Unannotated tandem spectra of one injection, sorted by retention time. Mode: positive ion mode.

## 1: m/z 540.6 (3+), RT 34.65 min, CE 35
mz_values: [227.0,307.4,313.4,354.3,412.3,431.5,494.1,508.0,522.1,523.4]
intensity_values: [14,29,43,36,27,20,20,24,47,100]

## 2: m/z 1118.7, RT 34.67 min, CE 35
mz_values: [648.1,759.2,795.5,818.5,902.4,920.2,956.3,1038.1,1043.3,1100.6]
intensity_values: [14,46,20,32,18,34,100,25,22,67]

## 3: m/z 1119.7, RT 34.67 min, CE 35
mz_values: [514.4,706.7,715.7,745.9,830.3,921.9,932.6,999.4,1091.8,1101.0]
intensity_values: [78,77,66,34,100,63,36,39,84,31]

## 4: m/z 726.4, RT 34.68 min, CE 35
mz_values: [596.3,608.4,609.4,613.3,627.2,628.1,671.7,689.5,707.5,708.2]
intensity_values: [100,36,25,79,68,26,19,22,56,53]

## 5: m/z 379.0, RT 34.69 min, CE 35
mz_values: [309.9,310.9]
intensity_values: [32,100]

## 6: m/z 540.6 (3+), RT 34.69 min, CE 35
mz_values: [181.9,315.3,437.1,476.5,491.1,512.3,522.6,523.4,698.7,736.4]
intensity_values: [63,69,82,88,98,89,92,79,68,100]

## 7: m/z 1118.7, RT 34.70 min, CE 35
mz_values: [503.3,581.3,623.8,648.6,705.3,724.4,794.4,956.3,998.1,1082.9]
intensity_values: [26,28,28,42,52,76,43,100,47,46]

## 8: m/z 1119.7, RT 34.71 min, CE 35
mz_values: [764.7,796.6,810.9,847.2,862.5,876.5,877.6,947.5,957.5,1059.3]
intensity_values: [26,25,100,19,18,38,19,34,32,33]

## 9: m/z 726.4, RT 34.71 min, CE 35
mz_values: [333.2,361.2,596.4,608.4,609.4,613.2,627.3,628.5,707.5,708.2]
intensity_values: [14,13,76,29,24,100,50,16,61,37]

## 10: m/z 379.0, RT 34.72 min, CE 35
mz_values: [310.0,311.0]
intensity_values: [33,100]

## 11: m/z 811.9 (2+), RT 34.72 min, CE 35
mz_values: [666.2,680.4,722.8,723.6,736.8,737.5,788.4,789.0,1165.5,1166.6]
intensity_values: [15,83,17,12,100,86,19,19,24,12]

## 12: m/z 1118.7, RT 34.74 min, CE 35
mz_values: [389.3,648.2,696.3,741.0,794.1,810.9,826.3,956.3,980.6,1099.6]
intensity_values: [28,20,44,28,100,61,26,92,41,52]

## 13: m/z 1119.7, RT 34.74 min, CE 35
mz_values: [763.7,779.4,792.5,794.5,795.5,813.0,837.5,957.4,1000.1,1008.7]
intensity_values: [47,40,40,35,93,100,79,52,55,82]

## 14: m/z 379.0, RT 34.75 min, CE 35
mz_values: [310.0,311.0]
intensity_values: [32,100]

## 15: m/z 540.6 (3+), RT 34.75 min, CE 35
mz_values: [327.5,440.0,458.6,464.2,470.4,481.5,490.2,522.6,736.3,898.6]
intensity_values: [36,34,76,48,49,34,41,29,100,38]

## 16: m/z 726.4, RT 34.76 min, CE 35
mz_values: [445.4,531.1,596.5,609.2,613.5,614.6,627.3,628.4,707.2,707.9]
intensity_values: [15,16,22,49,100,15,34,26,27,26]

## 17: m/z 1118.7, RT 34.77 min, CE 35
mz_values: [682.2,794.5,938.2,955.7,956.3,1082.6,1091.8,1101.1]
intensity_values: [39,37,18,18,100,20,32,19]

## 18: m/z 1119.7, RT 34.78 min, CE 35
mz_values: [776.9,811.2,822.6,837.6,956.5,989.5,1008.6,1014.1,1073.9,1083.6]
intensity_values: [35,57,40,23,26,29,100,86,62,30]

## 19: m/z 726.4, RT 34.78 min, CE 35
mz_values: [564.1,585.2,596.1,608.8,613.4,627.4,628.5,686.3,707.5,708.5]
intensity_values: [39,17,17,19,100,82,13,11,20,18]

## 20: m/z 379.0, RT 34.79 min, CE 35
mz_values: [309.9,310.9]
intensity_values: [31,100]

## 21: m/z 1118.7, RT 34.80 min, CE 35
mz_values: [620.0,779.3,794.5,813.6,920.2,948.8,956.4,1034.8,1091.6,1100.8]
intensity_values: [29,41,32,65,58,35,100,41,31,68]

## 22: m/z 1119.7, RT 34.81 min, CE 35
mz_values: [477.2,574.2,795.4,810.1,811.0,939.6,957.4,962.5,1016.2,1048.0]
intensity_values: [25,13,70,18,61,54,100,27,25,36]

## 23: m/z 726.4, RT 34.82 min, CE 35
mz_values: [359.1,554.5,596.5,608.1,609.3,613.4,627.4,682.4,707.3,708.4]
intensity_values: [10,10,35,12,31,100,41,9,34,31]

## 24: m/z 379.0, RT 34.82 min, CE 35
mz_values: [310.0,311.0]
intensity_values: [39,100]

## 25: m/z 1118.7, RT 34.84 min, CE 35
mz_values: [341.1,672.1,682.3,794.6,840.7,892.4,956.2,989.6,1006.9,1086.1]
intensity_values: [17,16,25,39,26,17,100,60,70,49]

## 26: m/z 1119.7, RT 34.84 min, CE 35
mz_values: [562.2,683.5,785.0,878.5,1048.0,1055.4,1061.9,1073.8,1087.2,1089.7]
intensity_values: [39,67,34,36,47,81,64,34,100,84]

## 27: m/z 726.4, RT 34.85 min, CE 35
mz_values: [596.5,608.9,613.5,614.5,627.4,628.4,680.8,685.3,707.6,708.3]
intensity_values: [100,80,71,67,67,26,29,44,75,80]

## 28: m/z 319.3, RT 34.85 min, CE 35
mz_values: [252.2,253.3,265.3,266.4,270.4,271.3,282.3,283.3,300.3,301.3]
intensity_values: [1,2,4,3,2,1,44,43,100,100]

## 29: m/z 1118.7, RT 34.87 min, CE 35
mz_values: [668.6,736.6,776.3,794.1,809.4,836.5,908.1,956.4,987.5]
intensity_values: [17,46,46,100,9,30,48,55,17]

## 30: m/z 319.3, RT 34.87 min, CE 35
mz_values: [253.3,264.4,265.3,266.4,271.4,282.3,283.3,300.3,301.3]
intensity_values: [1,1,3,2,1,41,36,100,80]

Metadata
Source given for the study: Brassica oleracea var. capitata
Mass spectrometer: LTQ-FT (Thermo Fisher Scientific)
Sample: cultivar: YR Seisyun; tissue: leaf; treatment: 6t compost; organism: Brassica oleracea var. capitata
Title: Effect of compost for cabbage metabolites
Repository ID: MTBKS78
